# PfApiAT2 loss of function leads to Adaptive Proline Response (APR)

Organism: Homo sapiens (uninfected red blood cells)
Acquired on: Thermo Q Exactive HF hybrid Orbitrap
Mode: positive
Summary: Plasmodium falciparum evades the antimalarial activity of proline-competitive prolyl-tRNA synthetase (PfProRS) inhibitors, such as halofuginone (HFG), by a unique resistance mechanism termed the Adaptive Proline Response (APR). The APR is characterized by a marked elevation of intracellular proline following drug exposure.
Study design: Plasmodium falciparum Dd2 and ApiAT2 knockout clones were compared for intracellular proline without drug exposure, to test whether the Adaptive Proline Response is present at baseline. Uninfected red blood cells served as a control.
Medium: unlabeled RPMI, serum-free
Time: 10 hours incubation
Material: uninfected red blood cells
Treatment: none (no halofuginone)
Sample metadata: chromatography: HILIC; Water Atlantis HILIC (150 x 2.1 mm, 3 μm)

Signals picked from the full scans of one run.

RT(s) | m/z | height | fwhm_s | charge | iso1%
841 | 796.051 | 6.1e5 | 2 | - | -
841 | 796.314 | 5.5e5 | 2 | - | -
841 | 794.575 | 5.0e5 | 7 | - | -
841 | 798.052 | 4.8e5 | 2 | - | -
841 | 753.795 | 4.1e5 | 2 | - | -
841 | 721.665 | 3.4e5 | 3 | - | -
841 | 793.894 | 3.2e5 | 6 | - | -
841 | 793.103 | 2.9e5 | 9 | - | -
841 | 754.250 | 2.8e5 | 2 | - | -
841 | 753.398 | 2.7e5 | 7 | 2 | 104
841 | 719.378 | 2.6e5 | 3 | - | -
841 | 688.454 | 2.0e6 | 6 | - | -
841 | 757.098 | 2.0e6 | 5 | - | -
841 | 756.498 | 9.8e5 | 3 | - | -
841 | 658.610 | 7.4e5 | 3 | - | -
841 | 756.299 | 7.1e5 | 1 | - | -
841 | 756.645 | 6.6e5 | 1 | - | -
841 | 794.101 | 5.5e5 | 3 | - | -
841 | 658.827 | 4.9e5 | 6 | - | -
841 | 755.246 | 4.1e5 | 5 | - | -
841 | 755.048 | 3.9e5 | 7 | - | -
841 | 718.999 | 2.9e5 | 3 | - | -
841 | 658.783 | 9.1e5 | 2 | - | -
841 | 794.836 | 7.4e5 | 2 | - | -
841 | 754.444 | 4.5e5 | 1 | 2 | 109
841 | 755.695 | 4.5e5 | 5 | - | -
841 | 755.995 | 3.8e5 | 2 | - | -
841 | 795.419 | 2.8e5 | 4 | - | -
841 | 686.860 | 2.7e5 | 4 | - | -
841 | 756.599 | 5.5e5 | 1 | - | -
841 | 794.734 | 5.2e5 | 2 | - | -
841 | 631.167 | 4.6e5 | 2 | - | -
841 | 794.417 | 3.4e5 | 3 | - | -
841 | 794.154 | 3.0e5 | 2 | - | -
841 | 799.943 | 2.6e5 | 5 | - | -
841 | 798.890 | 2.4e5 | 4 | - | -
841 | 799.208 | 2.4e5 | 7 | - | -
842 | 757.600 | 1.4e6 | 2 | 1 | 33
842 | 720.574 | 6.8e5 | 2 | - | -
842 | 795.630 | 6.3e5 | 2 | - | -
842 | 722.190 | 5.3e5 | 2 | 1 | 54
842 | 719.717 | 4.9e5 | 2 | - | -
842 | 796.158 | 4.7e5 | 3 | - | -
842 | 720.285 | 4.6e5 | 1 | 3 | 89
842 | 793.204 | 4.5e5 | 5 | - | -
842 | 794.680 | 3.9e5 | 6 | - | -
842 | 795.156 | 3.2e5 | 2 | - | -
842 | 756.896 | 3.0e5 | 3 | - | -
842 | 686.409 | 2.6e5 | 4 | - | -
842 | 757.048 | 1.2e6 | 5 | 2 | 120
842 | 721.571 | 9.9e5 | 6 | 1 | 47
842 | 721.619 | 7.9e5 | 4 | - | -
842 | 720.666 | 5.5e5 | 4 | - | -
842 | 758.748 | 5.2e5 | 1 | - | -
842 | 717.665 | 4.0e5 | 3 | - | -
842 | 719.095 | 3.6e5 | 5 | - | -
842 | 796.472 | 3.5e5 | 3 | - | -
842 | 754.195 | 3.5e5 | 3 | - | -
842 | 721.142 | 2.4e6 | 7 | - | -
842 | 796.788 | 7.8e5 | 6 | - | -
842 | 796.367 | 5.3e5 | 9 | - | -
842 | 755.197 | 5.2e5 | 2 | - | -
842 | 758.450 | 5.0e5 | 2 | - | -
842 | 754.347 | 3.5e5 | 9 | - | -
842 | 751.393 | 3.4e5 | 2 | 1 | 74
842 | 754.393 | 3.1e5 | 3 | - | -
842 | 754.796 | 2.9e5 | 6 | 2 | 122
842 | 718.187 | 2.7e5 | 2 | - | -
842 | 686.315 | 2.3e5 | 5 | - | -
843 | 798.262 | 6.4e5 | 3 | - | -
843 | 720.715 | 4.6e5 | 3 | - | -
843 | 719.286 | 4.0e5 | 3 | - | -
843 | 755.596 | 3.8e5 | 4 | - | -
843 | 721.094 | 1.5e6 | 12 | 3 | 207
843 | 756.448 | 6.5e5 | 7 | 2 | 73
843 | 722.334 | 6.1e5 | 3 | - | -
843 | 798.155 | 5.7e5 | 3 | - | -
843 | 755.147 | 5.5e5 | 6 | - | -
843 | 796.105 | 5.1e5 | 5 | - | -
843 | 756.649 | 4.3e5 | 2 | - | -
843 | 687.639 | 4.2e5 | 2 | - | -
843 | 794.259 | 4.1e5 | 2 | - | -
843 | 793.837 | 3.8e5 | 4 | - | -
843 | 757.749 | 3.6e5 | 7 | - | -
843 | 686.816 | 3.2e5 | 3 | - | -
843 | 688.499 | 1.8e6 | 12 | 1 | 8
843 | 797.579 | 4.9e5 | 3 | - | -
843 | 721.716 | 4.6e5 | 6 | - | -
843 | 720.761 | 4.3e5 | 3 | - | -
843 | 687.771 | 4.1e5 | 4 | - | -
843 | 688.228 | 2.9e5 | 3 | - | -
843 | 753.944 | 2.6e5 | 3 | - | -
843 | 755.847 | 2.6e5 | 3 | - | -
843 | 658.435 | 5.3e5 | 3 | - | -
843 | 795.469 | 3.7e5 | 4 | - | -
843 | 759.247 | 3.2e5 | 2 | - | -
843 | 759.448 | 2.7e5 | 4 | - | -
844 | 721.524 | 1.2e6 | 7 | - | -
844 | 797.420 | 1.1e6 | 4 | 1 | 38
844 | 756.999 | 9.6e5 | 2 | - | -
844 | 758.398 | 7.0e5 | 2 | - | -
844 | 717.712 | 2.8e5 | 3 | - | -
844 | 688.682 | 2.1e6 | 1 | - | -
844 | 721.046 | 1.2e6 | 2 | - | -
844 | 658.522 | 1.2e6 | 2 | - | -
844 | 721.571 | 9.4e5 | 2 | - | -
844 | 756.598 | 8.3e5 | 1 | - | -
844 | 722.282 | 7.5e5 | 2 | - | -
844 | 722.379 | 7.2e5 | 2 | - | -
844 | 797.999 | 3.8e5 | 7 | - | -
844 | 792.994 | 3.1e5 | 3 | - | -
844 | 688.545 | 2.2e6 | 5 | - | -
844 | 688.408 | 1.3e6 | 2 | - | -
844 | 657.873 | 2.9e5 | 3 | - | -
844 | 791.311 | 2.6e5 | 2 | - | -
844 | 795.261 | 2.5e5 | 4 | - | -
844 | 797.941 | 2.4e5 | 4 | - | -
844 | 658.652 | 8.8e5 | 1 | - | -
844 | 688.819 | 5.8e5 | 8 | - | -
844 | 687.864 | 5.4e5 | 3 | - | -
844 | 793.154 | 4.6e5 | 1 | - | -
844 | 754.896 | 4.6e5 | 1 | - | -
844 | 794.997 | 4.3e5 | 4 | - | -
844 | 798.104 | 4.2e5 | 3 | - | -
844 | 795.364 | 3.9e5 | 5 | - | -
844 | 758.647 | 3.7e5 | 7 | - | -
844 | 658.870 | 3.5e5 | 5 | - | -
844 | 658.914 | 3.5e5 | 3 | - | -
844 | 754.099 | 3.4e5 | 3 | - | -
844 | 754.697 | 3.3e5 | 2 | 2 | 120
844 | 793.260 | 3.2e5 | 2 | - | -
844 | 799.418 | 3.1e5 | 2 | - | -
844 | 793.412 | 3.1e5 | 2 | - | -
844 | 794.097 | 2.9e5 | 2 | - | -
844 | 798.786 | 2.9e5 | 2 | - | -
844 | 686.855 | 2.9e5 | 2 | - | -
844 | 718.664 | 2.4e5 | 5 | - | -
844 | 760.399 | 2.4e5 | 2 | - | -
845 | 757.698 | 8.7e5 | 1 | - | -
845 | 720.999 | 8.3e5 | 3 | - | -
845 | 796.420 | 8.1e5 | 3 | - | -
845 | 758.248 | 5.9e5 | 6 | - | -
845 | 756.399 | 5.3e5 | 3 | - | -
845 | 687.683 | 5.1e5 | 2 | 2 | 44
845 | 719.237 | 4.4e5 | 3 | - | -
845 | 759.498 | 4.0e5 | 2 | - | -
845 | 798.472 | 3.8e5 | 10 | - | -
845 | 797.579 | 3.7e5 | 5 | - | -
845 | 687.820 | 3.6e5 | 5 | - | -
845 | 720.236 | 3.5e5 | 4 | - | -
845 | 795.051 | 2.9e5 | 1 | - | -
845 | 758.048 | 2.8e5 | 2 | - | -
845 | 796.211 | 5.7e5 | 5 | - | -
845 | 688.864 | 4.7e5 | 5 | 2 | 97
845 | 793.471 | 2.9e5 | 2 | - | -
845 | 797.733 | 2.7e5 | 2 | - | -
845 | 658.566 | 1.2e6 | 1 | - | -
845 | 796.471 | 5.8e5 | 2 | - | -
845 | 658.480 | 5.2e5 | 7 | - | -
845 | 795.417 | 4.0e5 | 3 | - | -
845 | 794.523 | 3.8e5 | 4 | - | -
845 | 792.310 | 3.3e5 | 1 | - | -
845 | 795.576 | 3.2e5 | 4 | 1 | 73
845 | 720.330 | 2.9e5 | 5 | - | -
845 | 688.999 | 2.6e5 | 2 | 2 | 113
845 | 656.954 | 2.6e5 | 3 | - | -
846 | 688.773 | 8.0e5 | 3 | - | -
846 | 721.666 | 4.5e5 | 5 | - | -
846 | 689.636 | 3.2e5 | 2 | - | -
846 | 753.598 | 3.1e5 | 3 | - | -
846 | 658.741 | 1.1e6 | 2 | - | -
846 | 794.044 | 4.7e5 | 2 | - | -
846 | 795.254 | 4.6e5 | 2 | - | -
846 | 796.526 | 3.7e5 | 6 | - | -
846 | 755.545 | 3.6e5 | 5 | - | -
846 | 760.846 | 2.3e5 | 2 | - | -
846 | 658.654 | 7.7e5 | 5 | - | -
846 | 797.526 | 6.0e5 | 4 | - | -
846 | 796.737 | 5.5e5 | 3 | - | -
846 | 720.522 | 4.5e5 | 8 | - | -
846 | 754.491 | 4.1e5 | 1 | - | -
846 | 792.416 | 3.9e5 | 2 | - | -
846 | 689.408 | 3.9e5 | 5 | - | -
846 | 631.167 | 3.9e5 | 4 | - | -
846 | 720.708 | 3.5e5 | 4 | - | -
846 | 797.895 | 3.5e5 | 3 | - | -
846 | 794.631 | 3.5e5 | 2 | - | -
846 | 760.044 | 3.2e5 | 2 | - | -
846 | 758.147 | 3.0e5 | 1 | - | -
846 | 688.909 | 2.6e5 | 5 | - | -
846 | 719.334 | 2.4e5 | 3 | - | -
846 | 689.727 | 2.3e5 | 3 | - | -
846 | 719.188 | 4.5e5 | 5 | - | -
846 | 755.649 | 4.3e5 | 3 | - | -
846 | 799.364 | 3.8e5 | 1 | - | -
846 | 795.682 | 3.1e5 | 2 | - | -
846 | 795.309 | 2.5e5 | 4 | - | -
846 | 757.950 | 2.3e5 | 3 | - | -
847 | 720.667 | 4.4e5 | 2 | - | -
847 | 753.546 | 3.4e5 | 3 | 1 | 55
